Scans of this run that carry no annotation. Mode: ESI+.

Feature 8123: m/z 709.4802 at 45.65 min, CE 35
M/Z	RelativeIntensity %
507.5094	5
540.9214	5
596.0848	10
597.4587	100
611.1473	12
620.5563	6

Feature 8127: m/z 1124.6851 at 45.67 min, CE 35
M/Z	RelativeIntensity %
994.5831	7
995.6790	7
1065.6962	88
1066.6461	100
1105.6702	20
1106.7061	25

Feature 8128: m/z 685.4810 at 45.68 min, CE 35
M/Z	RelativeIntensity %
317.3371	50
355.3531	52
420.9297	24
573.5020	49
587.1755	100
587.7941	47
593.0895	53
605.2801	39
614.3376	31
667.4383	43

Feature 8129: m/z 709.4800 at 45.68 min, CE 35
M/Z	RelativeIntensity %
234.2305	4
353.4253	4
471.4858	5
498.8370	5
501.3243	5
560.6578	4
596.4239	20
597.5580	100
611.5259	16

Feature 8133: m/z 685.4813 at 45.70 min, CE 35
M/Z	RelativeIntensity %
317.2819	16
411.1839	16
449.2431	15
512.0369	18
524.1839	20
573.3866	100
587.4849	66
605.4764	29
641.1096	19
668.4361	27

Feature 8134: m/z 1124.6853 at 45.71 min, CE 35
M/Z	RelativeIntensity %
994.5229	6
995.5796	6
1037.6396	4
1065.6427	100
1066.6381	81
1105.6469	22
1106.6091	21

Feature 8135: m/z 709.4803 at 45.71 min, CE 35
M/Z	RelativeIntensity %
596.7265	7
597.4534	100

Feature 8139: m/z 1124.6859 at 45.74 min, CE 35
M/Z	RelativeIntensity %
994.5594	7
995.7015	7
1065.6389	100
1066.6625	92
1095.6526	4
1105.6758	23
1106.6766	23

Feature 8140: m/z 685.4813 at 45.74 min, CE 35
M/Z	RelativeIntensity %
321.1777	35
395.3777	100
401.4370	47
570.9836	41
587.4133	68
605.5128	41
649.5477	72
658.4408	35
667.2463	45
667.8970	38

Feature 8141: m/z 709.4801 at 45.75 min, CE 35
M/Z	RelativeIntensity %
597.4529	100

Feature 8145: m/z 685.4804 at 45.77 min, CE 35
M/Z	RelativeIntensity %
331.2851	31
382.3252	25
473.2053	49
485.2911	22
569.4243	22
573.2324	70
587.2090	100
625.3594	39
666.8691	18
668.4865	26

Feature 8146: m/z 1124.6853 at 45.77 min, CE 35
M/Z	RelativeIntensity %
994.5470	6
995.7441	7
1065.6770	88
1066.6661	100
1105.7080	19
1106.6693	24

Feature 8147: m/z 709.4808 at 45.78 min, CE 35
M/Z	RelativeIntensity %
509.5688	5
596.6884	11
597.5410	100
611.7139	5
673.7221	6
691.5800	8

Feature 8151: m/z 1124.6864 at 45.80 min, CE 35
M/Z	RelativeIntensity %
994.6140	6
995.6785	7
1065.6912	77
1066.6652	100
1105.6292	17
1106.6239	27

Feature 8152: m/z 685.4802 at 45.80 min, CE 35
M/Z	RelativeIntensity %
329.9597	38
425.2960	44
514.4098	57
573.3053	100
625.8828	87
626.5244	34
642.8856	33
653.2935	39
667.5695	63
668.6410	43

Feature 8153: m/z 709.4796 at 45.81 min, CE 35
M/Z	RelativeIntensity %
597.4457	100

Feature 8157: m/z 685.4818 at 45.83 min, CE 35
M/Z	RelativeIntensity %
268.2761	13
424.9701	13
429.3292	15
532.6797	14
573.3870	87
587.5510	100
594.1873	18
611.3583	21
634.0735	26
641.5244	15

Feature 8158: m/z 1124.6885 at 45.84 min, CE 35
M/Z	RelativeIntensity %
994.6245	6
995.5951	7
1037.6875	4
1065.6693	84
1066.6533	100
1096.6262	4
1105.6364	18
1106.6418	27

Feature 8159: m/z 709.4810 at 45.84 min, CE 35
M/Z	RelativeIntensity %
579.4726	4
597.4694	100
611.4902	4

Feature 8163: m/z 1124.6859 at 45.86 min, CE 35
M/Z	RelativeIntensity %
994.6152	5
995.5933	7
1065.6567	67
1066.6112	100
1105.6704	18
1106.6443	25

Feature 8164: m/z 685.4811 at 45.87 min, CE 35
M/Z	RelativeIntensity %
192.2200	44
476.8597	19
505.5736	21
573.3642	100
586.8278	27
587.5306	44
625.3637	25
653.3004	57
666.7028	35
667.5080	46

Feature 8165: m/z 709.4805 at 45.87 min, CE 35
M/Z	RelativeIntensity %
510.4199	4
597.5113	100
611.3610	11
691.0715	7

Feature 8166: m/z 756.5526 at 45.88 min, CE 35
M/Z	RelativeIntensity %
438.7723	25
441.3384	11
496.3583	86
500.2684	97
599.2939	23
600.0634	33
615.9562	12
643.4586	12
644.5913	100
658.2570	34

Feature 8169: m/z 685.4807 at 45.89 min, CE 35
M/Z	RelativeIntensity %
334.6595	35
341.6566	40
348.3501	36
459.2807	45
573.5035	100
579.4693	42
587.4124	59
610.2078	45
627.3689	36
667.4864	70

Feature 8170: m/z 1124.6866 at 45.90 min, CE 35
M/Z	RelativeIntensity %
994.5530	6
995.6494	7
1065.6715	76
1066.6619	100
1096.7418	5
1105.6284	18
1106.6416	27

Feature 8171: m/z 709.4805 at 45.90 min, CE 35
M/Z	RelativeIntensity %
579.1971	9
596.5970	21
597.5103	100
611.5903	7
691.4297	4

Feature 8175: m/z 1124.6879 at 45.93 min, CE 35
M/Z	RelativeIntensity %
994.5782	5
995.5713	7
1065.7002	69
1066.6401	100
1105.6836	15
1106.6482	25

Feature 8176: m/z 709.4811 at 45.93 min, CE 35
M/Z	RelativeIntensity %
579.5262	7
596.9295	43
597.6237	100
611.6301	6
690.9677	6
691.6312	5

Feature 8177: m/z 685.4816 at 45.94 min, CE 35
M/Z	RelativeIntensity %
397.2889	12
469.3517	12
573.2090	100
587.3882	20
607.4631	15
625.3844	49
627.8623	12
642.4857	18
667.2012	29
668.6398	11

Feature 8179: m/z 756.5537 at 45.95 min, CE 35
M/Z	RelativeIntensity %
475.3688	23
478.4214	43
496.2708	87
500.2689	68
573.4037	33
598.5876	33
599.7284	18
643.7234	100
644.6004	33
738.4907	23

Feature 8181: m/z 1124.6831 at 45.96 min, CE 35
M/Z	RelativeIntensity %
994.6179	8
995.6047	6
1038.6528	4
1065.6959	100
1066.6656	100
1105.6941	23
1106.6667	28

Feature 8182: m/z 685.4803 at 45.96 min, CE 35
M/Z	RelativeIntensity %
251.0577	38
293.0277	38
329.1738	69
573.2880	34
587.8370	34
605.6091	81
621.2516	49
625.6043	43
657.0482	46
667.4120	100

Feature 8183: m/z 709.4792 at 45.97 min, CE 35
M/Z	RelativeIntensity %
597.4716	100

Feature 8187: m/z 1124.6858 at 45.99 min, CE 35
M/Z	RelativeIntensity %
994.6090	6
995.5789	6
1065.6379	82
1066.6118	100
1105.6216	19
1106.6362	27

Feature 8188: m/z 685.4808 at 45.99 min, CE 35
M/Z	RelativeIntensity %
195.0823	25
429.3490	26
466.1068	22
510.1132	20
514.4731	19
543.4198	21
573.4276	100
587.1964	37
592.6483	26
658.3029	24

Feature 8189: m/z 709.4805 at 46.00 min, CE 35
M/Z	RelativeIntensity %
596.5091	5
597.4648	100
611.5451	5

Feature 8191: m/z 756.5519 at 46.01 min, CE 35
M/Z	RelativeIntensity %
478.4872	44
496.2658	100
500.3003	65
599.6072	67
614.8069	36
643.5549	80
644.3892	43
657.2482	33
737.0566	40
738.0672	39

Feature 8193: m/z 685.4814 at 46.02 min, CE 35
M/Z	RelativeIntensity %
279.0707	25
373.1791	24
403.4347	19
409.9052	34
573.5945	100
587.9457	23
612.2767	44
619.4614	24
653.5051	19
667.3360	58

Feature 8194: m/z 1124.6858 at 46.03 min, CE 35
M/Z	RelativeIntensity %
994.5601	7
995.5964	8
1038.7086	4
1065.6736	93
1066.6470	100
1096.6910	4
1105.6609	22
1106.6410	25

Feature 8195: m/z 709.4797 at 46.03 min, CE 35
M/Z	RelativeIntensity %
596.5038	9
597.5535	100

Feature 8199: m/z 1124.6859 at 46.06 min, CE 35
M/Z	RelativeIntensity %
994.6067	7
995.6509	6
1065.6614	85
1066.6532	100
1105.6552	21
1106.6536	25

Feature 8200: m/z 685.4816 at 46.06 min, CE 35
M/Z	RelativeIntensity %
411.2807	16
447.0237	12
473.4474	14
526.3907	11
573.4526	100
587.6600	38
605.5408	24
652.9573	11
665.1398	20
667.2706	34

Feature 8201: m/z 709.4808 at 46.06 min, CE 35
M/Z	RelativeIntensity %
596.3094	17
597.4985	100
611.4581	8
628.2554	4
691.3228	8

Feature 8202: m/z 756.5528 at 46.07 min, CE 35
M/Z	RelativeIntensity %
496.1937	21
500.5173	100
545.5710	12
615.8168	32
626.2588	10
644.2421	14
658.0810	18
662.5053	12
676.7684	16
710.8262	12

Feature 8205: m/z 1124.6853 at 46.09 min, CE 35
M/Z	RelativeIntensity %
994.5769	7
995.6210	8
1038.6597	5
1065.6489	91
1066.6215	100
1105.6685	21
1106.6753	26

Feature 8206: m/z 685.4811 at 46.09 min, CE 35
M/Z	RelativeIntensity %
279.0969	34
335.2644	57
416.8356	40
425.3325	43
569.1745	49
573.5174	61
587.3377	70
612.3186	37
625.4167	79
653.2629	100

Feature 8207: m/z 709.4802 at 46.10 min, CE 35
M/Z	RelativeIntensity %
596.7371	13
597.4833	100

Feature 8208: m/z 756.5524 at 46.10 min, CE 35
M/Z	RelativeIntensity %
380.0246	24
478.3727	34
496.4830	84
500.3998	55
599.4775	100
644.1851	31
658.4761	40
670.8947	27
723.7610	29
738.1974	28

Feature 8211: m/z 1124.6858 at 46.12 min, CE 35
M/Z	RelativeIntensity %
994.6603	5
995.6171	6
1038.6117	4
1065.6553	63
1066.6333	100
1096.7284	5
1105.7008	14
1106.6619	24

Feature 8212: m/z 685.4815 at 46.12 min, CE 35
M/Z	RelativeIntensity %
277.2695	71
317.2690	21
353.4326	21
374.0642	41
512.4835	27
521.1191	41
573.5361	100
587.3115	84
625.4969	33
645.4330	22

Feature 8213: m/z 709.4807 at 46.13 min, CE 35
M/Z	RelativeIntensity %
597.4039	100
691.5242	4

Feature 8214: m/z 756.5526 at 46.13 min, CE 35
M/Z	RelativeIntensity %
478.4854	45
496.2068	59
500.3326	100
520.4814	16
573.2086	20
607.1910	16
615.4535	25
644.4420	43
682.2574	32
738.2759	26

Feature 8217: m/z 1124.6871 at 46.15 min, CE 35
M/Z	RelativeIntensity %
994.6165	7
995.6573	5
1065.6906	100
1066.6577	77
1105.6379	23
1106.6477	19

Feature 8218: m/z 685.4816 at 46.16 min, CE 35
M/Z	RelativeIntensity %
195.1299	31
443.4846	44
493.7601	53
573.3254	40
587.6679	59
605.7618	37
627.3327	39
651.5557	33
653.3517	34
667.1987	100

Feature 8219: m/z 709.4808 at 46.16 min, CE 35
M/Z	RelativeIntensity %
597.3917	100

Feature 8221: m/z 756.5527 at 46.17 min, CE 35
M/Z	RelativeIntensity %
478.5333	71
496.1645	100
500.2394	58
500.8898	14
599.3216	72
643.9727	70
644.7798	23
684.2262	18
725.3198	13
738.1058	13

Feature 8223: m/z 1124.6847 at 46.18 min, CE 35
M/Z	RelativeIntensity %
994.5530	6
995.6890	7
1065.6868	69
1066.6803	100
1105.6443	15
1106.6638	26

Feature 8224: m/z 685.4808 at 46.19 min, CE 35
M/Z	RelativeIntensity %
438.3631	30
445.2429	65
448.2421	39
542.9845	75
573.6402	71
587.5407	97
605.5590	100
667.4529	62
668.1647	40
671.4520	36

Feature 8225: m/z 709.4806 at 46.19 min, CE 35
M/Z	RelativeIntensity %
597.4357	100

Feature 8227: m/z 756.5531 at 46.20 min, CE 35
M/Z	RelativeIntensity %
478.4027	36
496.4614	21
500.3190	100
598.2111	23
599.5045	56
615.2593	27
644.4215	53
672.9881	19
694.6806	20
737.5799	23

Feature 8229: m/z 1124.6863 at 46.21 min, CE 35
M/Z	RelativeIntensity %
994.5475	5
995.6469	7
1038.6256	5
1065.7051	68
1066.6665	100
1096.6741	5
1105.7402	16
1106.6420	28

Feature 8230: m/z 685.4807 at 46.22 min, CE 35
M/Z	RelativeIntensity %
342.1608	27
350.9550	27
477.3049	40
503.3298	24
573.5251	100
575.3345	29
587.4155	26
602.4098	39
625.3781	26
666.9468	35

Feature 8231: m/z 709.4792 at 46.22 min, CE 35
M/Z	RelativeIntensity %
579.4146	4
596.5104	18
597.5797	100
691.5914	9

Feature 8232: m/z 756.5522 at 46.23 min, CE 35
M/Z	RelativeIntensity %
283.3113	13
478.3456	47
496.2817	23
500.3542	68
598.4543	20
643.2487	14
644.4289	100
655.1389	30
670.2208	14
724.0895	13

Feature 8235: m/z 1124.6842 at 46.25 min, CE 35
M/Z	RelativeIntensity %
994.5795	6
995.6791	6
1038.6392	4
1065.6630	86
1066.6064	100
1096.7246	5
1105.6573	20
1106.6387	27

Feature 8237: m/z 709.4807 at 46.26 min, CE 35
M/Z	RelativeIntensity %
595.6981	5
597.4556	100
611.5687	9
691.3573	10

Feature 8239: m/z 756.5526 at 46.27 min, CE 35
M/Z	RelativeIntensity %
478.4525	26
496.3356	29
500.3957	63
502.7106	20
545.3781	24
558.3813	16
599.5266	33
644.3530	100
658.0071	22
738.1230	29

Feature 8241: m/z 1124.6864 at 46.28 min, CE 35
M/Z	RelativeIntensity %
995.6246	6
1065.6980	56
1066.6490	100
1105.6602	11
1106.6647	26

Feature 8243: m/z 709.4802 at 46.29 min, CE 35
M/Z	RelativeIntensity %
597.3743	100
690.9904	6

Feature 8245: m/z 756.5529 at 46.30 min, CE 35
M/Z	RelativeIntensity %
478.5369	54
496.4941	100
500.4564	53
573.4238	17
597.7900	21
613.9431	21
615.4837	23
643.4583	37
644.4760	77
738.2258	19

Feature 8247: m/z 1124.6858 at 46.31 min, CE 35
M/Z	RelativeIntensity %
994.6230	7
995.7069	7
1065.6974	100
1066.6375	83
1105.7112	22
1106.6652	21

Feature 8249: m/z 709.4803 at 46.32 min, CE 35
M/Z	RelativeIntensity %
596.6385	19
597.5643	100
611.4250	6
691.5049	7

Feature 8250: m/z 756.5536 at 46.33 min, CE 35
M/Z	RelativeIntensity %
478.2621	39
496.3782	45
500.4998	100
529.1196	21
599.5970	32
615.4830	16
644.4971	54
658.2360	14
725.4711	18
733.8852	24

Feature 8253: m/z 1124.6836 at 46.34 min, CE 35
M/Z	RelativeIntensity %
994.5433	7
995.6504	7
1065.6730	92
1066.6201	100
1096.6693	4
1105.6665	20
1106.6531	28

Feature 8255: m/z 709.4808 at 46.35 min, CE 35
M/Z	RelativeIntensity %
596.4177	8
597.4609	100

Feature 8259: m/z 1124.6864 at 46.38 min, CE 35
M/Z	RelativeIntensity %
994.6205	7
995.7124	5
1065.6672	100
1066.6324	87
1105.6853	23
1106.7092	21

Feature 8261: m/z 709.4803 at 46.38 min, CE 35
M/Z	RelativeIntensity %
596.8610	31
597.5119	100

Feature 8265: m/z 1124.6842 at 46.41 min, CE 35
M/Z	RelativeIntensity %
994.4979	7
995.6201	7
1038.6588	4
1065.6685	99
1066.6514	100
1095.6738	4
1105.6554	22
1106.7037	25

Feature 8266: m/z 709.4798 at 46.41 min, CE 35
M/Z	RelativeIntensity %
597.4682	100
691.4384	8

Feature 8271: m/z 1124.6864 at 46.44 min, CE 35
M/Z	RelativeIntensity %
994.5923	8
995.6707	7
1065.6093	100
1066.6271	99
1095.6421	4
1096.6416	4
1105.6658	24
1106.6023	25

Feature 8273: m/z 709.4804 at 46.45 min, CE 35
M/Z	RelativeIntensity %
597.4570	100

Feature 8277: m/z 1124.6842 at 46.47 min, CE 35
M/Z	RelativeIntensity %
994.6101	7
995.6869	7
1065.6782	100
1066.6453	85
1105.6378	24
1106.6255	24

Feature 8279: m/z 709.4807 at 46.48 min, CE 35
M/Z	RelativeIntensity %
452.9965	5
499.4340	6
596.4911	12
597.5923	100
611.5959	8

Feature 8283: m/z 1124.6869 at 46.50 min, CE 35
M/Z	RelativeIntensity %
994.6357	9
995.6448	7
1065.6699	100
1066.6478	99
1095.5981	4
1096.7441	4
1105.6726	22
1106.7236	24

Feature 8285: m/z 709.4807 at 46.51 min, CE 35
M/Z	RelativeIntensity %
595.3513	5
596.8958	19
597.6050	100
611.1897	4
691.3984	8

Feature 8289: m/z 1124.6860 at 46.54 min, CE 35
M/Z	RelativeIntensity %
994.5732	7
995.6289	6
1065.6345	100
1066.6486	85
1105.6541	22
1106.6765	22

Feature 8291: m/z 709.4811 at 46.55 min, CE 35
M/Z	RelativeIntensity %
596.7267	15
597.4990	100
691.3605	5

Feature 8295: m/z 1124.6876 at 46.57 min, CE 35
M/Z	RelativeIntensity %
994.6272	6
995.6162	7
1065.6226	69
1066.6362	100
1096.5941	4
1105.6844	15
1106.6499	26

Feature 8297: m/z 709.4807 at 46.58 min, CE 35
M/Z	RelativeIntensity %
596.8199	10
597.5878	100

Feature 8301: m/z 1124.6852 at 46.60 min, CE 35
M/Z	RelativeIntensity %
994.5985	8
995.5544	7
1038.7543	5
1065.6545	97
1066.6023	100
1105.7037	21
1106.6255	26

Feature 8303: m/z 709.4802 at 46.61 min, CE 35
M/Z	RelativeIntensity %
500.4706	4
547.6931	5
561.7167	5
596.5419	17
597.5251	100
611.5171	4
638.6301	4

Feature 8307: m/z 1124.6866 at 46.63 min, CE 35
M/Z	RelativeIntensity %
994.5229	6
995.5894	7
1065.6201	100
1066.5986	98
1105.6328	22
1106.6282	26

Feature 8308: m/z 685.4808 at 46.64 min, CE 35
M/Z	RelativeIntensity %
255.2669	24
289.2064	27
309.3854	27
423.3263	29
447.3717	25
569.5230	31
573.1559	100
627.4835	31
631.6389	27
667.6492	50

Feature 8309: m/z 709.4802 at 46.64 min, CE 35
M/Z	RelativeIntensity %
597.4825	100

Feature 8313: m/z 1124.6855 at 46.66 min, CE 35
M/Z	RelativeIntensity %
994.6582	7
995.6654	5
1065.6592	100
1066.6577	82
1105.6489	23
1106.6597	20

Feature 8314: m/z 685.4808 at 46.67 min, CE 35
M/Z	RelativeIntensity %
414.4329	21
429.2880	24
473.3535	17
497.7304	17
573.2289	100
579.1917	18
587.4219	55
625.4943	31
653.4999	42
654.3906	26

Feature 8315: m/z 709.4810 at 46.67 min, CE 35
M/Z	RelativeIntensity %
453.3420	5
499.1270	6
561.4791	5
579.7260	4
595.5414	4
597.3621	100
611.4992	23
691.2001	7
691.9678	8

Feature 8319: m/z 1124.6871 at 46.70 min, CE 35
M/Z	RelativeIntensity %
994.6033	6
995.6036	7
1065.6689	95
1066.6245	100
1105.6299	19
1106.6357	27

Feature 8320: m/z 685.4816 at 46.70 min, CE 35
M/Z	RelativeIntensity %
317.3073	47
331.2984	44
430.6943	29
587.5582	100
591.5651	31
625.5098	38
639.3712	27
642.4686	25
653.4000	33
667.4141	58

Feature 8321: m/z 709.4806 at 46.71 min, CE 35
M/Z	RelativeIntensity %
596.4704	8
597.5530	100
611.4832	4

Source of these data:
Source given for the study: Brassica oleracea var. capitata
Mass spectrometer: LTQ-FT (Thermo Fisher Scientific)
Run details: organism: Brassica oleracea var. capitata; cultivar: Kinkei201gou; tissue: leaf
Data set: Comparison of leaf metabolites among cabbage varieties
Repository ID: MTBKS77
